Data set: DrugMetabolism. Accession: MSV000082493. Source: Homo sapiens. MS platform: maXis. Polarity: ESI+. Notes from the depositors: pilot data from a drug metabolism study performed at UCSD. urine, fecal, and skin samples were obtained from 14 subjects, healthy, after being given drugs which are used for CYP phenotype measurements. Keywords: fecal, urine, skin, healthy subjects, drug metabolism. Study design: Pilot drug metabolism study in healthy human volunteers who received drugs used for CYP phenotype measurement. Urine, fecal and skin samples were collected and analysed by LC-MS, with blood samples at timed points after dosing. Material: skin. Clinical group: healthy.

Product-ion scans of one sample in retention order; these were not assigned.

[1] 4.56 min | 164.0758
Mass:
91.0491 105.0287 106.0315 164.0754
RA:
1 100 9 32

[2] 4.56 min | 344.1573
Mass:
105.0286 163.0727 164.0759
RA:
15 100 11

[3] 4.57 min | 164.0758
Mass:
91.0485 105.0285 106.0324 164.0762
RA:
1 100 11 34

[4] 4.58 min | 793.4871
Mass:
87.0374 89.0534 133.0816 177.1098 221.1356 247.2056 291.2310 790.4689 790.9915 791.4941
RA:
12 16 46 34 13 22 25 26 100 86

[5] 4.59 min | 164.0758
Mass:
105.0285 106.0319 164.0758
RA:
100 13 38

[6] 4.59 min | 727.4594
Mass:
89.0541 133.0819 177.1094 221.1376 243.1503 247.2051 291.2322 724.4278 724.9495 725.4535
RA:
62 100 78 52 41 28 40 40 96 66

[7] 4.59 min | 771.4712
Mass:
89.0545 133.0822 177.1107 221.1365 243.1508 291.2301 768.4572 768.9747 769.4834 771.4611
RA:
7 10 9 5 4 7 4 17 16 100

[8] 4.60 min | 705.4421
Mass:
89.0540 133.0819 163.0724 177.1100 221.1367 365.1361 366.1390 367.1412 702.9398 703.4448
RA:
1 2 1 2 1 100 20 2 3 3

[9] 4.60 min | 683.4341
Mass:
89.0539 133.0821 177.1099 199.1236 221.1375 247.2044 265.1634 291.2326 680.9278 681.4313
RA:
52 100 80 35 47 31 28 46 90 68

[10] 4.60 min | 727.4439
Mass:
89.0536 133.0816 177.1093 221.1359 247.2062 291.2312 724.4288 724.9549 725.4575 727.4349
RA:
7 9 6 5 3 5 6 14 15 100

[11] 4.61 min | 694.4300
Mass:
89.0546 133.0814 144.0753 177.1084 188.1017 247.2055 254.1417 291.2334 451.2319 694.4370
RA:
81 100 43 51 56 47 45 54 43 74

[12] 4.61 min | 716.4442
Mass:
89.0538 133.0819 166.0885 177.1104 188.1009 254.1418 291.2308 713.4128 713.9073 716.4421
RA:
64 100 37 69 28 31 35 32 49 48

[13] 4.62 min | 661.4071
Mass:
89.0539 133.0827 177.1100 199.1240 221.1370 291.2311 365.1357 658.3858 658.9162 659.4181
RA:
39 80 65 35 29 39 36 33 100 77

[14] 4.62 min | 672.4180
Mass:
89.0547 133.0818 166.0875 177.1110 188.1006 210.1147 232.1285 276.1567 291.2288 669.3849
RA:
48 100 30 54 29 30 40 29 28 33

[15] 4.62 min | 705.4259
Mass:
89.0544 133.0818 177.1098 221.1365 291.2318 365.1356 366.1376 702.9420 703.4453 705.4232
RA:
4 10 8 4 3 36 9 17 12 100

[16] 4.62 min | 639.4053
Mass:
89.0543 133.0826 155.0964 177.1102 199.1243 221.1364 265.1636 291.2305 636.9060 637.4066
RA:
54 100 40 75 38 53 32 55 80 81

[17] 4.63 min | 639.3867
Mass:
89.0540 133.0812 177.1101 199.1240 221.1372 291.2308 636.3762 636.9022 637.4048 639.3821
RA:
6 9 9 4 5 3 4 11 10 100

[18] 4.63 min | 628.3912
Mass:
89.0540 133.0813 166.0892 177.1099 188.1016 221.1365 232.1278 291.2315 625.3577 625.8590
RA:
56 100 28 61 41 25 23 30 34 27

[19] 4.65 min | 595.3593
Mass:
89.0549 133.0823 155.0962 177.1107 199.1253 291.2318 592.3448 592.8757 593.3746 595.3558
RA:
4 7 3 7 3 3 5 7 5 100

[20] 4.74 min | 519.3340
Mass:
89.0535 133.0816 177.1093 517.3710 519.3317
RA:
1 3 2 100 35

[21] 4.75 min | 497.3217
Mass:
85.0950 89.0545 133.0823 155.0952 169.1925 177.1106 327.2021 494.3091 495.3856 497.3199
RA:
4 10 15 3 4 9 4 4 6 100

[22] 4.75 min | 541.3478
Mass:
85.0952 89.0538 99.1132 133.0821 177.1105 221.1360 371.2310 538.3347 539.4162 541.3462
RA:
3 9 2 10 8 3 3 3 6 100

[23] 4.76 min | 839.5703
Mass:
835.6191 836.6257 837.5571 839.5703
RA:
2 1 1 100

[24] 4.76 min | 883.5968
Mass:
879.6401 880.6438 881.5723 883.5958
RA:
3 1 1 100

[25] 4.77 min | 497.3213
Mass:
85.0953 89.0549 133.0818 177.1087 221.1350 327.2008 494.3099 495.3276 495.3869 497.3195
RA:
2 7 12 6 2 3 3 2 3 100

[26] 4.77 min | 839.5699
Mass:
835.6152 836.6224 837.5542 839.5707
RA:
2 2 1 100

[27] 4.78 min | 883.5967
Mass:
862.6259 879.6436 880.6454 883.5961
RA:
1 2 1 100

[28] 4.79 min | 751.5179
Mass:
748.5700 751.5181
RA:
1 100

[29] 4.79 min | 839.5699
Mass:
835.6182 836.6119 839.5703
RA:
2 1 100

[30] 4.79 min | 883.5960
Mass:
133.0818 177.1105 862.6279 879.6395 880.6417 883.5967
RA:
1 1 1 3 2 100

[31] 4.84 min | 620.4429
Mass:
540.0057 620.4426
RA:
2 100

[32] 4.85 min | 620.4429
Mass:
540.0070 620.4424
RA:
2 100

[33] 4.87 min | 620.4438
Mass:
619.4399 620.4433
RA:
100 33

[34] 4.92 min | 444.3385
Mass:
179.0639 259.0334 315.0969 333.1075 389.1706 444.3382
RA:
2 2 3 2 7 100

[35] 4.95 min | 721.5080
Mass:
180.9866 347.2519 407.3157 423.2495 425.2141 719.3748 719.4344 719.4842 719.5505 721.5073
RA:
1 1 1 1 1 1 1 1 1 100

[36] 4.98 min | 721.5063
Mass:
281.2490 718.4246 718.5519 719.4194 719.4875 721.5068
RA:
1 1 1 1 1 100

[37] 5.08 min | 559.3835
Mass:
121.0984 403.2355 422.1852 436.2532 556.2746 556.3577 557.2834 557.3756 557.4041 559.3824
RA:
2 2 2 2 4 3 3 7 7 100

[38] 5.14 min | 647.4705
Mass:
267.1730 337.1057 338.1100 439.3713 644.2518 644.3989 644.4582 645.3981 645.4514 647.4701
RA:
1 10 2 1 1 2 1 2 3 100

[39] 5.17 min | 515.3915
Mass:
163.1434 397.2669 398.2747 411.2902 440.2804 455.3145 497.3724 512.8350 513.3565 515.3907
RA:
1 2 1 1 1 1 1 1 12 100

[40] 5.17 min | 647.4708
Mass:
133.0722 263.2336 281.2464 337.1036 338.1095 351.2056 644.4427 644.9634 645.4348 647.4688
RA:
1 1 2 20 3 1 2 1 6 100

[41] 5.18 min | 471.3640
Mass:
119.0804 161.0925 187.1587 433.3663 451.3140 452.3766 453.3394 454.3417 469.3342 471.3644
RA:
1 1 1 2 1 1 4 2 4 100

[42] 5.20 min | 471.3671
Mass:
169.0791 177.1579 281.2473 391.2839 438.3415 451.3211 453.3487 454.3291 469.3314 471.3648
RA:
1 1 1 1 1 1 1 1 4 100

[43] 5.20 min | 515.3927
Mass:
133.0836 281.2444 397.2695 398.2787 455.3143 457.3329 512.3661 512.8831 513.3541 515.3919
RA:
1 2 2 1 1 1 1 1 11 100

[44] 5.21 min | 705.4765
Mass:
284.3362 303.6797 365.1346 366.1367 701.5020 701.9460 702.4928 703.4601 703.4789 705.4759
RA:
1 1 7 2 2 2 3 6 5 100

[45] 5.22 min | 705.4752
Mass:
277.2149 365.1380 366.1399 472.2734 701.4880 701.9338 702.4026 702.4788 703.4553 705.4760
RA:
1 4 1 1 1 1 1 3 4 100

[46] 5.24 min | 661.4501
Mass:
411.3587 412.3684 657.4456 658.3682 658.4114 658.4545 659.3673 659.4283 659.4670 661.4489
RA:
1 1 1 1 2 3 2 4 5 100

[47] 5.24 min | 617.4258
Mass:
245.9357 290.9245 393.9709 415.9731 455.9843 477.9893 540.0092 558.0139 615.4214 617.4244
RA:
3 2 4 2 3 3 11 5 5 100

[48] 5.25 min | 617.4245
Mass:
455.9908 475.9977 477.9892 540.0020 558.0131 613.8956 614.4341 615.4056 615.4542 617.4243
RA:
3 2 4 12 2 2 5 4 5 100

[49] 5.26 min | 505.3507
Mass:
225.1072 269.2440 283.2589 485.3340 489.3609 502.3299 502.3772 503.3277 503.3964 505.3490
RA:
1 3 3 1 2 1 10 2 2 100

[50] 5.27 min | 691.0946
Mass:
133.0834 144.0732 166.0865 365.1316 683.4302 687.4634 688.4689 689.1058 689.4429 691.0972
RA:
11 9 9 9 7 100 51 17 32 87

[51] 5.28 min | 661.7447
Mass:
117.0817 133.0815 144.0722 166.0866 309.2744 658.4576 659.4286 659.7514 660.0888 661.7410
RA:
3 8 4 4 5 15 10 8 9 100

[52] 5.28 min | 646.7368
Mass:
89.0530 133.0827 166.0851 177.1103 188.1038 337.1047 643.4377 644.4410 645.0812 646.7327
RA:
3 6 4 7 5 5 39 21 8 100

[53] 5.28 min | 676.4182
Mass:
337.1060 365.1389 366.1439 514.4022 514.4260 673.3926 673.4695 674.4460 674.4818 676.4199
RA:
11 48 8 12 9 8 12 15 17 100

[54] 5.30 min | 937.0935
Mass:
133.0799 144.0750 601.3093 602.3137 933.6107 934.1176 934.6176 935.1110 935.5914 937.0920
RA:
1 1 8 1 1 12 9 7 9 100

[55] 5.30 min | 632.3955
Mass:
89.0536 133.0790 166.0874 177.1091 188.0996 276.1534 624.7359 630.4003 630.7380 632.3934
RA:
4 4 5 4 4 3 3 7 8 100

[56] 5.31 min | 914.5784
Mass:
133.0823 177.1117 221.1345 601.3102 602.3153 603.3190 881.5625 912.0982 912.6027 914.5787
RA:
2 2 1 25 10 2 1 10 10 100

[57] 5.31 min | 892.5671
Mass:
89.0534 133.0824 177.1102 188.0990 221.1379 882.0769 888.6146 890.0869 890.5891 892.5650
RA:
1 1 2 1 1 1 1 10 9 100

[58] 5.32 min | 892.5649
Mass:
117.0883 133.0836 144.0744 210.1156 283.2653 860.0546 889.5976 890.0882 890.5872 892.5644
RA:
1 1 1 2 1 1 1 11 11 100

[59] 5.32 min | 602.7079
Mass:
89.0539 133.0815 259.0327 315.0974 471.1714 527.2371 545.2531 599.4132 600.4165 602.7075
RA:
6 6 10 18 5 14 15 32 17 100

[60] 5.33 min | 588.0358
Mass:
89.0540 133.0811 144.0744 166.0877 177.1096 188.1006 221.1357 232.1273 586.3759 588.0318
RA:
6 7 4 7 7 3 2 2 5 100

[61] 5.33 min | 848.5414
Mass:
89.0537 117.0859 133.0822 177.1099 188.1012 837.5452 845.5532 846.0610 846.5609 848.5384
RA:
1 1 3 2 1 1 1 12 13 100

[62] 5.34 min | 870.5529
Mass:
89.0544 144.0708 177.1097 188.1026 210.1162 377.2088 559.2903 868.0745 868.5759 870.5510
RA:
1 1 2 1 1 1 1 12 12 100

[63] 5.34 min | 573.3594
Mass:
133.0835 144.0729 166.0863 177.1097 188.1077 210.1112 377.2164 571.4072 571.6991 573.3574
RA:
6 3 5 6 3 3 3 3 4 100

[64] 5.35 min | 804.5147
Mass:
89.0538 133.0808 166.0881 177.1089 210.1159 221.1353 793.5291 802.0348 802.5345 804.5130
RA:
1 2 1 2 1 1 1 9 9 100

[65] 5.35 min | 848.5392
Mass:
133.0823 166.0889 177.1062 283.2559 815.5370 816.0358 845.5529 846.0621 846.5657 848.5395
RA:
2 1 2 1 2 3 2 12 10 100

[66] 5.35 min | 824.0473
Mass:
89.0542 133.0816 144.0742 177.1133 188.1009 221.1370 793.5117 821.5704 822.0750 824.0484
RA:
16 24 9 8 14 9 8 11 10 100

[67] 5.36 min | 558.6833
Mass:
89.0543 133.0826 144.0726 166.0867 177.1068 188.1000 221.1185 555.3916 556.3954 558.6819
RA:
6 5 4 4 4 4 3 6 4 100

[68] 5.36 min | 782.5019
Mass:
89.0544 133.0813 177.1097 221.1374 265.1642 771.5110 772.0125 780.0219 780.5248 782.4996
RA:
1 3 2 1 1 1 1 15 13 100

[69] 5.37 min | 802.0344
Mass:
89.0542 133.0813 144.0732 177.1106 188.1018 283.2629 771.5042 793.5254 799.5604 802.0350
RA:
12 26 12 25 9 15 10 10 10 100

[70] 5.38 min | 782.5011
Mass:
89.0539 133.0818 166.0873 177.1088 749.9944 771.5175 779.5533 780.0226 780.5244 782.5008
RA:
1 2 1 1 1 1 2 12 10 100

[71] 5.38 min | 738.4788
Mass:
89.0534 133.0822 155.0958 166.0877 177.1101 221.1373 727.4824 735.9957 736.4987 738.4741
RA:
2 4 1 1 3 2 1 9 8 100

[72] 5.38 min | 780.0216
Mass:
89.0535 133.0813 166.0870 177.1071 749.4973 750.0013 776.5242 777.5253 778.0513 780.0202
RA:
16 20 15 16 26 14 11 13 18 100

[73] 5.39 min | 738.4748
Mass:
89.0535 133.0820 177.1090 221.1370 727.4818 727.9878 735.5246 735.9970 736.4990 738.4738
RA:
1 2 2 2 1 1 2 14 11 100

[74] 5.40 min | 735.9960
Mass:
89.0544 133.0815 144.0739 155.0962 177.1086 221.1351 727.4828 727.9849 733.5135 735.9951
RA:
16 22 7 8 17 8 7 12 10 100

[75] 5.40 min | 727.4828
Mass:
89.0534 133.0827 144.0722 166.0883 177.1104 276.1557 724.4496 724.9532 725.4506 727.4846
RA:
56 100 29 42 56 32 92 73 45 36

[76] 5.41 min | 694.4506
Mass:
89.0536 133.0826 177.1098 221.1353 683.9612 691.3654 691.4963 691.9695 692.4730 694.4477
RA:
2 4 3 1 1 2 3 9 8 100

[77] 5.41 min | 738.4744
Mass:
133.0836 144.0726 177.1104 705.4669 735.3931 735.5248 735.9968 736.4041 736.5150 738.4740
RA:
3 1 2 2 4 29 10 2 18 100

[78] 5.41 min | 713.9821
Mass:
89.0540 133.0818 144.0729 166.0865 177.1099 313.3087 705.4720 705.9692 711.5120 713.9820
RA:
27 30 9 9 27 9 11 17 11 100

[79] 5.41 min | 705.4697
Mass:
89.0540 133.0829 166.0870 177.1104 188.1007 210.1124 672.9357 702.4343 702.9374 703.4382
RA:
69 53 27 53 39 28 29 100 82 62

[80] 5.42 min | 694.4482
Mass:
133.0818 177.1103 683.4568 683.9585 691.3668 691.4974 691.9692 692.3699 692.4759 694.4474
RA:
3 2 2 1 5 10 12 2 10 100

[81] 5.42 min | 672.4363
Mass:
89.0542 133.0819 177.1097 221.1374 589.4280 661.4432 661.9485 669.9575 670.4587 672.4349
RA:
2 2 2 2 2 1 1 9 6 100

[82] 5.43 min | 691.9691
Mass:
89.0542 133.0829 144.0720 177.1097 221.1377 661.4462 683.4642 683.9547 689.4896 691.9716
RA:
19 32 10 22 14 16 18 14 14 100

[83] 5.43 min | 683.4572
Mass:
89.0545 133.0811 144.0731 166.0892 177.1097 254.1399 680.4205 680.9250 681.4227 683.4593
RA:
41 46 28 29 38 22 100 86 46 42

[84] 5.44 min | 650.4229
Mass:
89.0543 133.0821 177.1096 639.4307 647.3417 647.4710 647.9442 648.3437 648.4527 650.4213
RA:
2 3 2 2 5 10 9 2 7 100

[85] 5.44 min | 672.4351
Mass:
89.0543 133.0825 177.1103 589.4288 590.4327 661.4424 661.9461 669.9568 670.4574 672.4348
RA:
2 2 1 3 2 2 1 8 6 100

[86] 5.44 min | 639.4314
Mass:
89.0540 133.0821 144.0733 166.0866 177.1096 188.1016 210.1147 636.3935 636.8922 639.4286
RA:
89 100 44 60 69 52 49 49 43 51

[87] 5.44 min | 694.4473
Mass:
89.0542 133.0829 177.1091 661.4472 691.3681 691.4967 691.9720 692.3710 692.4980 694.4483
RA:
3 4 3 2 34 36 10 14 19 100

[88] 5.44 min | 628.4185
Mass:
89.0540 133.0822 177.1105 199.1239 221.1371 545.4039 546.4106 617.4197 625.9329 626.4321
RA:
52 88 63 17 31 50 18 27 100 68

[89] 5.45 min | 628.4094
Mass:
89.0541 133.0823 177.1099 221.1371 545.4018 617.4191 617.9174 625.9309 626.4326 628.4084
RA:
2 3 3 2 2 3 2 8 6 100

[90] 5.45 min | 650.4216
Mass:
133.0825 177.1091 337.1039 639.4323 647.3445 647.4703 647.9432 648.3471 648.4683 650.4216
RA:
3 2 3 2 4 21 6 2 10 100

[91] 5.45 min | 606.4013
Mass:
89.0539 133.0823 177.1101 199.1216 221.1381 595.4045 603.4447 603.9160 604.4460 606.3949
RA:
4 5 5 2 2 2 33 4 14 100

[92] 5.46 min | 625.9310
Mass:
89.0536 133.0821 177.1091 545.4041 617.4191 617.9156 622.0281 623.0328 624.0322 625.9301
RA:
13 22 12 13 14 12 51 100 16 32

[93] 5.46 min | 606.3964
Mass:
89.0539 133.0823 177.1104 221.1367 595.4053 595.9052 603.4452 603.9167 604.4432 606.3954
RA:
3 3 3 2 2 2 19 6 9 100

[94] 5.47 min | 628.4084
Mass:
89.0539 133.0830 166.0874 177.1084 210.1139 545.4042 617.9250 625.9271 626.4311 628.4083
RA:
2 2 1 2 1 2 1 6 4 100

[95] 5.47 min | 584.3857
Mass:
89.0543 133.0827 177.1092 199.1242 221.1375 573.3931 573.8940 581.9050 582.4056 584.3823
RA:
4 5 4 2 2 1 1 3 3 100

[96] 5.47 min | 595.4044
Mass:
89.0547 133.0822 144.0741 166.0869 177.1106 188.1010 210.1135 232.1285 254.1418 592.3638
RA:
92 100 31 51 50 50 30 39 28 42

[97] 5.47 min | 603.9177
Mass:
89.0548 133.0815 166.0877 177.1104 188.1023 210.1142 221.1356 595.4038 595.9058 603.9170
RA:
39 63 14 43 25 20 19 38 26 100

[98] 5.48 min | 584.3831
Mass:
89.0548 133.0824 177.1104 188.1011 221.1372 573.3915 573.8938 581.9055 582.4074 584.3823
RA:
2 3 2 1 1 2 2 4 3 100

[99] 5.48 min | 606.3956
Mass:
89.0545 133.0816 144.0732 210.1139 595.4020 595.9048 603.4438 603.9135 604.4347 606.3952
RA:
2 3 2 2 1 2 10 4 5 100

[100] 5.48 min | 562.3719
Mass:
89.0539 133.0827 177.1098 207.1332 221.1360 551.8781 559.4183 559.8926 560.4215 562.3688
RA:
4 5 5 3 2 2 31 2 13 100
